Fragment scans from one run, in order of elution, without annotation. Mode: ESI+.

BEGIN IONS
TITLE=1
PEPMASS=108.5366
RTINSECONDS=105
97.512 416
98.016 515
98.511 999
END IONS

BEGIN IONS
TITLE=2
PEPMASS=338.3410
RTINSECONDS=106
101.056 515
123.113 671
170.964 655
294.109 297
311.195 422
319.157 983
320.291 750
338.344 999
END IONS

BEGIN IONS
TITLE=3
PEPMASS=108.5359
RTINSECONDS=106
90.948 404
95.012 410
97.514 144
98.513 999
END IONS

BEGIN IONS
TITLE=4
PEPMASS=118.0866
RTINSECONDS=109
102.050 319
118.086 999
END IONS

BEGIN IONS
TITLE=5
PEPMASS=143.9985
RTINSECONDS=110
85.043 506
107.087 999
108.988 643
116.969 602
124.953 547
END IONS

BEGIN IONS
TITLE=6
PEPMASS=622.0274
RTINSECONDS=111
185.982 284
198.892 406
227.918 357
237.967 244
241.161 276
265.939 276
322.222 455
331.951 276
332.958 309
351.950 390
382.869 309
396.965 520
413.967 382
427.201 333
443.405 317
456.974 276
460.188 398
526.078 235
561.193 235
619.285 341
620.468 309
622.033 999
END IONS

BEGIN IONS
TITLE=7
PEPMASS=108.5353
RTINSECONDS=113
98.511 999
101.656 85
END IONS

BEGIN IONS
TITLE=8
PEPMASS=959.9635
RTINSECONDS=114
321.167 175
357.905 157
368.944 258
375.911 184
416.934 281
489.872 198
522.005 212
601.936 184
610.973 180
685.808 180
781.077 184
783.123 244
788.718 166
792.872 175
812.998 189
851.181 258
853.880 249
898.712 175
903.229 258
909.717 170
913.811 166
959.954 999
END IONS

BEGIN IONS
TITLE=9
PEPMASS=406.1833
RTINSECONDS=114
111.073 310
166.061 655
178.065 172
183.114 827
183.136 146
184.117 491
202.146 172
264.165 362
267.120 465
271.046 146
276.139 474
277.102 474
297.079 396
301.129 999
303.088 344
346.993 250
349.136 370
365.979 439
368.215 336
379.663 344
383.219 241
388.201 293
END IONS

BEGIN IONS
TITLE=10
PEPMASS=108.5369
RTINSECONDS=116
95.010 423
96.009 357
97.512 423
98.511 999
100.300 88
END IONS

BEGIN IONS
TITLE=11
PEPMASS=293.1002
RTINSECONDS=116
83.084 225
85.098 43
114.057 190
119.049 221
120.086 242
132.062 190
136.074 169
144.090 234
160.059 999
166.095 195
173.150 177
183.079 195
198.906 212
202.101 268
203.100 195
221.124 255
222.121 221
239.084 186
258.135 195
282.128 190
END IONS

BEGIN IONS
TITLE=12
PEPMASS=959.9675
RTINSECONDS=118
324.868 360
375.237 401
381.008 295
381.885 270
416.037 418
497.363 328
515.855 336
527.040 270
538.391 279
559.104 442
698.985 434
702.078 254
703.201 426
710.129 262
795.191 328
814.841 336
826.973 246
848.145 270
928.654 246
957.982 344
958.023 385
959.969 999
END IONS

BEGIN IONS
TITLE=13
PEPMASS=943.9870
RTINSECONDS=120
370.967 121
383.102 96
386.045 123
390.983 101
428.040 143
431.175 123
434.857 91
462.887 106
491.096 89
582.215 113
625.927 98
696.915 111
704.514 140
755.718 91
782.967 106
797.204 91
850.815 128
900.525 157
913.594 116
941.047 106
942.011 130
943.983 999
END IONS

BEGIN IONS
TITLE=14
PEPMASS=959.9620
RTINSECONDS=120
262.133 300
293.172 186
327.205 197
366.755 229
367.136 235
438.921 191
453.928 207
468.976 180
497.119 229
542.138 213
564.470 366
599.665 300
649.957 191
724.023 207
798.951 202
833.314 262
848.550 186
915.981 218
918.468 202
957.978 284
958.024 371
959.964 999
END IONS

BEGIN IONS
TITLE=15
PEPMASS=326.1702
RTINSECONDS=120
110.067 790
117.088 685
125.033 760
166.110 343
173.168 581
197.115 462
223.097 924
236.146 596
247.127 730
251.226 656
254.054 283
261.271 999
263.135 581
264.175 641
269.060 730
270.098 685
282.131 715
311.195 701
324.166 522
END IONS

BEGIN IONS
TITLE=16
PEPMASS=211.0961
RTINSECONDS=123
105.035 281
153.125 219
175.100 209
178.057 209
179.037 124
193.142 338
195.121 999
196.134 404
END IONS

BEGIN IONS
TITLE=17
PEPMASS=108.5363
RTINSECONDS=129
97.507 285
98.512 999
103.930 113
END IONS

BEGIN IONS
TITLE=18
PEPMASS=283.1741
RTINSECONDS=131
89.060 400
95.082 207
125.064 143
133.087 663
156.887 421
177.006 43
177.109 350
181.086 243
183.106 428
190.126 385
192.962 293
197.090 407
239.149 300
249.109 421
253.107 357
259.046 257
265.248 457
267.152 507
283.170 999
END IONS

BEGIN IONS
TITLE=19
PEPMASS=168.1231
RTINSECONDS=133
74.954 299
105.968 267
107.048 180
110.038 226
114.949 203
122.996 267
139.977 272
143.994 299
149.025 143
149.937 249
151.096 999
152.852 115
END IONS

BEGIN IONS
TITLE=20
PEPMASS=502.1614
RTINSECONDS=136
137.062 869
138.065 407
176.107 423
191.023 407
223.082 453
229.066 284
239.090 423
241.105 284
285.157 315
303.085 438
303.123 438
317.139 561
368.059 400
370.951 361
373.118 315
385.066 315
411.129 315
436.961 430
450.305 469
465.886 377
493.385 392
502.160 999
END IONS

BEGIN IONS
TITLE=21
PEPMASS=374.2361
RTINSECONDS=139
133.095 709
140.064 757
185.126 789
192.036 628
207.125 935
207.157 628
228.102 677
249.144 741
254.107 612
257.947 628
259.171 693
263.138 677
277.115 693
302.725 773
305.064 999
330.038 935
331.227 693
335.240 564
338.996 564
341.233 709
357.157 612
374.232 628
END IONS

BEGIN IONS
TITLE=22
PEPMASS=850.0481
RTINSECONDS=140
227.090 284
252.099 272
254.970 296
301.057 325
343.922 201
348.969 307
359.042 260
370.048 443
456.218 242
499.178 219
501.162 402
501.210 307
543.950 242
565.964 313
605.262 337
635.979 313
653.982 213
671.422 248
704.124 260
751.108 213
807.992 999
850.045 290
END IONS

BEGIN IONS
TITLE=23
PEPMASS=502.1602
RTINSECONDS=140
139.049 196
163.078 276
171.027 271
207.057 266
224.168 256
227.184 347
239.121 226
245.069 196
247.143 256
257.089 286
257.130 336
283.120 246
309.151 261
317.086 241
330.301 336
347.137 251
359.241 231
368.173 246
393.128 276
463.114 196
470.152 231
502.159 999
END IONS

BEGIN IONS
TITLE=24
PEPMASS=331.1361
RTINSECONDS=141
112.039 205
127.035 216
137.069 198
149.058 372
160.980 213
166.064 213
167.073 393
170.850 166
175.091 301
187.046 198
197.088 205
240.124 159
241.300 191
275.044 223
277.171 177
284.108 205
290.178 170
297.124 152
299.146 149
303.071 234
313.127 156
331.133 999
END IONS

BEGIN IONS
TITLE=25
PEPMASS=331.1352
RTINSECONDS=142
76.039 227
105.030 219
146.058 264
149.057 410
149.081 191
150.060 150
155.073 207
164.105 154
225.109 162
228.159 211
242.060 231
244.164 292
247.872 162
255.097 203
270.268 134
280.954 150
287.148 183
288.991 195
289.038 142
303.078 150
304.180 175
331.137 999
END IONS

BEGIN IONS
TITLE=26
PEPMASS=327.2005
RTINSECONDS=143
89.056 261
96.048 320
109.064 517
117.094 715
123.080 395
133.086 488
149.059 308
156.075 349
173.087 378
174.082 221
177.111 267
185.083 279
199.074 308
201.119 320
209.110 407
267.146 238
287.917 383
291.090 389
291.144 354
310.169 244
325.159 308
327.197 999
END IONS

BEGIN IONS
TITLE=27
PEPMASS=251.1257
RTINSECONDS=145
101.060 121
109.102 180
112.085 152
117.088 176
129.105 235
131.148 128
149.108 180
158.926 128
161.010 166
163.141 173
173.084 245
178.092 142
193.128 218
205.008 159
207.140 214
215.093 159
215.106 156
215.115 176
217.105 909
229.292 55
235.115 474
251.129 999
END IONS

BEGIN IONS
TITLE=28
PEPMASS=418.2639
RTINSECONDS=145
89.058 230
101.054 159
122.094 148
133.088 145
141.103 185
151.097 153
171.133 153
189.110 238
203.148 236
207.121 145
241.043 156
247.093 139
282.088 131
285.117 133
310.039 128
313.184 128
316.878 142
377.068 150
380.248 150
384.161 150
401.240 999
402.238 247
END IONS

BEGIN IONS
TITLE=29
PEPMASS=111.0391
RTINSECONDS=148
88.007 270
90.528 425
98.512 999
99.509 69
100.557 138
108.534 281
END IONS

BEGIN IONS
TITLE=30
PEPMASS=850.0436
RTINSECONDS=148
173.081 503
175.986 389
206.002 397
283.127 313
359.957 397
362.122 313
369.960 381
373.198 343
453.094 351
512.119 450
523.009 397
565.070 351
570.038 351
583.986 511
628.018 420
661.190 305
726.694 343
798.434 336
807.871 579
808.006 999
808.081 343
809.003 701
END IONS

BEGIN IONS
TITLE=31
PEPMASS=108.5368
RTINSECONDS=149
97.512 999
98.511 944
100.242 328
105.015 500
106.522 507
END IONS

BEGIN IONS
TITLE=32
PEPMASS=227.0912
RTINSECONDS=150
95.051 282
107.083 310
114.098 310
149.059 420
149.098 310
151.071 310
153.128 358
163.035 289
169.088 482
175.078 317
181.016 255
181.051 407
182.061 255
191.139 220
193.153 289
203.080 393
208.963 76
209.081 179
209.159 317
211.087 407
227.088 999
END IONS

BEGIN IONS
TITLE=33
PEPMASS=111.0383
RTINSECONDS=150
74.977 899
87.005 999
91.045 774
99.010 737
99.986 375
100.032 649
109.035 687
END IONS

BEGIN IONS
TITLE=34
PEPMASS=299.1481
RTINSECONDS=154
91.049 183
139.110 477
147.114 486
177.082 504
177.117 284
196.095 312
197.155 284
220.861 330
263.122 541
264.042 174
265.142 541
270.238 339
283.113 522
283.184 999
END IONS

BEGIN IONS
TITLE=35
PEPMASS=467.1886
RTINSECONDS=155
102.992 73
109.027 159
132.099 81
140.071 135
183.066 81
183.211 109
204.098 99
210.022 114
214.066 130
266.153 114
273.112 114
326.702 44
345.206 91
353.029 75
375.221 109
402.166 148
405.218 94
424.260 120
449.185 127
451.234 86
465.238 135
467.193 999
END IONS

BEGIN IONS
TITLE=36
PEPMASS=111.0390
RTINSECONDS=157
90.526 408
98.512 999
99.533 391
END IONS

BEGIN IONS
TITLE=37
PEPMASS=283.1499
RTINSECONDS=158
95.049 388
121.097 295
143.084 402
157.119 331
159.081 280
183.102 280
205.136 273
214.156 402
221.112 331
225.115 302
231.135 165
237.176 187
244.056 431
249.110 266
260.097 439
263.232 43
265.146 518
281.138 388
283.151 999
END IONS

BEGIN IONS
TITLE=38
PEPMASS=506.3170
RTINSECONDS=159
87.040 300
132.099 289
133.060 254
133.084 999
145.085 294
174.975 323
189.105 260
204.087 294
239.134 271
253.136 300
269.115 381
277.118 260
319.182 260
320.010 323
333.187 271
469.376 335
479.927 277
489.291 416
489.343 335
490.418 335
492.251 306
506.318 791
END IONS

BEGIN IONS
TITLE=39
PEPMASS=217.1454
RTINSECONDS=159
85.071 264
101.076 96
113.030 576
113.062 448
126.102 312
141.054 376
142.085 392
143.118 496
151.942 336
154.091 464
155.110 416
158.052 416
180.108 320
183.111 464
184.057 392
198.119 623
217.149 999
END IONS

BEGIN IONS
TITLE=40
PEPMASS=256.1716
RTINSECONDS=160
110.065 353
111.082 474
135.081 344
163.075 474
195.100 629
214.925 353
220.971 344
235.132 284
238.114 319
239.148 999
239.943 491
END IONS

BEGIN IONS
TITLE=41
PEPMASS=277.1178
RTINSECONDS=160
105.067 362
120.080 678
121.049 362
121.081 293
136.067 385
147.085 310
159.071 333
161.134 339
166.090 362
168.066 419
186.093 281
203.115 373
223.136 425
231.111 804
232.109 281
233.137 368
234.143 304
237.020 270
241.144 936
244.155 368
258.177 281
277.115 999
END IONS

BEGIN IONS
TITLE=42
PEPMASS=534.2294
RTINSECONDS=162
90.052 347
116.068 305
123.049 439
137.059 999
140.066 347
177.111 311
195.025 335
205.062 299
205.093 323
215.071 341
234.082 329
239.106 335
249.172 323
275.016 329
279.064 335
287.054 305
305.085 323
307.116 329
315.104 396
345.133 402
357.724 323
427.279 445
END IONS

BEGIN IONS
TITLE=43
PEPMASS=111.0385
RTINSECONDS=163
77.996 771
93.073 708
98.895 152
108.014 999
END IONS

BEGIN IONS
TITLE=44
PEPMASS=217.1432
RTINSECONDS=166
160.844 380
161.058 469
169.062 371
173.080 583
174.064 221
183.144 292
188.081 672
189.086 513
191.106 583
198.147 398
199.097 354
217.146 999
END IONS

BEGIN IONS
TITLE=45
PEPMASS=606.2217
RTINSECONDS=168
147.066 500
165.051 337
193.078 331
221.074 331
225.151 318
252.125 337
323.147 443
338.129 331
353.186 424
363.227 325
401.075 381
403.978 406
415.150 374
434.095 462
441.119 356
443.185 368
475.668 368
590.186 337
590.466 443
590.625 387
603.214 356
606.222 999
END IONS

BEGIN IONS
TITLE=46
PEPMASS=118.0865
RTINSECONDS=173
95.693 350
118.086 999
END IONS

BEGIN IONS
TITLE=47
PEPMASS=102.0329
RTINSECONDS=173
83.898 51
88.022 427
90.526 418
91.529 435
99.531 999
END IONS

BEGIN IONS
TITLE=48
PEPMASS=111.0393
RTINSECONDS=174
96.009 462
98.510 999
99.507 413
END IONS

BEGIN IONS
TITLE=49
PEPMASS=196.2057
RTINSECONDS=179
89.062 168
145.055 213
156.062 109
161.093 76
177.098 190
179.101 90
196.205 999
END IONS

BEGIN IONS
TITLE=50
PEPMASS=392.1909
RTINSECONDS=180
81.067 202
121.103 222
129.062 226
137.061 254
150.027 210
154.091 274
164.077 198
167.069 872
177.092 357
188.957 194
193.088 488
260.152 999
261.151 202
270.958 202
283.097 214
304.679 206
315.086 222
319.185 254
324.216 242
360.044 234
390.205 230
392.195 325
END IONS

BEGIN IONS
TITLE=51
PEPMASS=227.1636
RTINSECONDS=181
84.082 636
93.069 300
95.049 536
97.059 354
107.084 372
109.100 509
121.103 599
123.093 663
127.115 518
149.062 554
151.115 418
155.070 618
158.035 409
161.056 445
165.128 472
169.088 390
173.076 318
191.141 572
191.177 572
208.134 400
209.155 999
210.132 463
END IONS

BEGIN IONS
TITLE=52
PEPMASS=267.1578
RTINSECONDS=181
85.029 157
95.086 122
99.060 141
115.074 186
125.055 218
137.057 157
149.093 147
171.079 192
173.157 186
179.107 135
185.132 131
187.071 189
230.945 141
232.100 166
232.143 183
233.043 118
244.942 166
249.103 135
249.145 208
251.163 166
251.191 128
267.155 999
END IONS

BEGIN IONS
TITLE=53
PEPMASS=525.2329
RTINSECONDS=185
120.079 398
133.099 944
137.059 679
155.065 398
163.075 999
169.103 562
181.048 663
199.066 414
219.107 663
251.090 460
263.148 437
267.158 757
279.157 437
285.127 601
309.147 406
310.141 437
319.122 445
322.151 468
327.154 859
346.141 507
359.019 445
369.204 453
END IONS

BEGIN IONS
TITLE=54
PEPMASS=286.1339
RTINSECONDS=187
82.024 749
101.060 602
111.117 613
154.096 568
160.990 284
171.118 545
207.140 613
209.119 999
226.157 409
234.149 488
251.128 613
252.134 443
264.915 511
269.141 511
270.149 522
271.216 261
274.098 466
284.289 625
END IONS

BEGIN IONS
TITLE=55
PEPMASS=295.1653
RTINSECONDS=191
92.130 85
93.046 92
111.079 60
121.045 118
139.051 119
141.068 62
161.061 78
165.087 53
167.137 65
177.065 134
177.098 95
183.101 98
185.091 69
203.148 56
220.882 75
221.115 68
233.122 57
234.049 54
277.179 85
279.185 118
280.075 71
295.169 999
END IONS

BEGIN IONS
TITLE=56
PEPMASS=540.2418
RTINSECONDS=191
108.054 443
118.082 429
137.062 436
140.997 422
163.078 718
164.080 380
167.080 478
181.049 865
181.083 408
182.052 401
189.092 380
211.096 457
221.114 394
223.127 373
331.152 520
332.154 394
335.113 401
338.093 415
343.108 999
350.088 443
514.520 429
520.525 387
END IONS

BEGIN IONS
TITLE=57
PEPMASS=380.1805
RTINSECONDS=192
109.069 542
133.085 559
135.079 483
177.114 440
189.112 999
191.067 474
199.122 474
210.114 508
219.145 517
222.142 559
232.128 643
247.141 466
248.139 872
249.137 483
265.170 466
269.066 652
274.062 643
283.171 601
285.151 593
296.182 483
362.224 779
365.295 533
END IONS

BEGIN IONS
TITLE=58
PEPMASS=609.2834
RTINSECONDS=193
116.068 63
137.055 59
205.084 127
206.088 58
210.126 67
227.061 68
233.077 999
234.072 81
265.106 111
266.112 110
267.074 58
312.688 71
338.897 62
401.160 136
419.157 78
421.179 116
421.285 64
422.122 62
422.181 105
423.155 61
485.307 61
517.265 68
END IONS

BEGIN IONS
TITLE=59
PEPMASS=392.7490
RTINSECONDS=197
89.059 520
133.085 298
149.021 999
152.038 368
155.122 298
157.087 340
182.091 291
197.135 312
243.125 361
243.150 409
257.130 361
260.934 361
269.158 298
275.007 284
287.065 354
298.249 291
325.166 347
335.171 319
356.259 555
366.653 402
373.099 291
391.209 590
END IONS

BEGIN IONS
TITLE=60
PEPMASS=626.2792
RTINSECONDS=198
166.962 446
211.084 446
223.074 339
237.109 333
276.149 358
279.138 452
296.100 346
297.146 999
303.102 402
313.088 390
315.155 659
316.157 352
317.118 427
332.081 415
339.168 440
405.110 484
409.104 402
443.150 346
447.235 408
477.216 754
536.083 371
569.289 346
END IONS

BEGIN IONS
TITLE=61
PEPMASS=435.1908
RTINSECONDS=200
91.039 76
107.050 190
108.052 83
116.053 130
121.044 80
125.095 92
133.063 98
139.049 341
165.089 73
179.075 80
191.062 86
228.132 74
253.041 98
366.268 74
368.200 79
402.274 79
411.420 83
412.239 77
418.222 93
433.163 102
433.206 149
435.192 999
END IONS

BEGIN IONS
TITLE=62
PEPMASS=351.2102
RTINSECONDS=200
77.879 802
114.096 973
116.965 999
140.069 644
177.117 631
181.054 578
186.091 802
190.128 697
201.161 670
221.074 736
224.203 697
232.124 894
239.155 605
267.087 644
297.189 605
315.146 526
317.147 605
319.146 578
330.038 605
333.129 552
333.215 552
349.222 605
END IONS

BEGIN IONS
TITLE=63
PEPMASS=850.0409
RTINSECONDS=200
189.088 312
236.959 523
251.194 264
253.826 264
297.107 370
325.126 355
325.212 288
332.121 255
379.105 250
380.240 274
391.982 293
408.313 279
453.115 346
465.272 264
477.313 336
563.974 283
606.118 255
654.246 250
776.262 307
807.996 999
808.992 293
850.051 403
END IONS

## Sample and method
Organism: Homo sapiens
MS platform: maXis
Treatment: common beauty products applied
Clinical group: healthy
Method: C18 positive ESI, maXis Q-TOF
Time: week 5.5
Material: skin swab, Face
Data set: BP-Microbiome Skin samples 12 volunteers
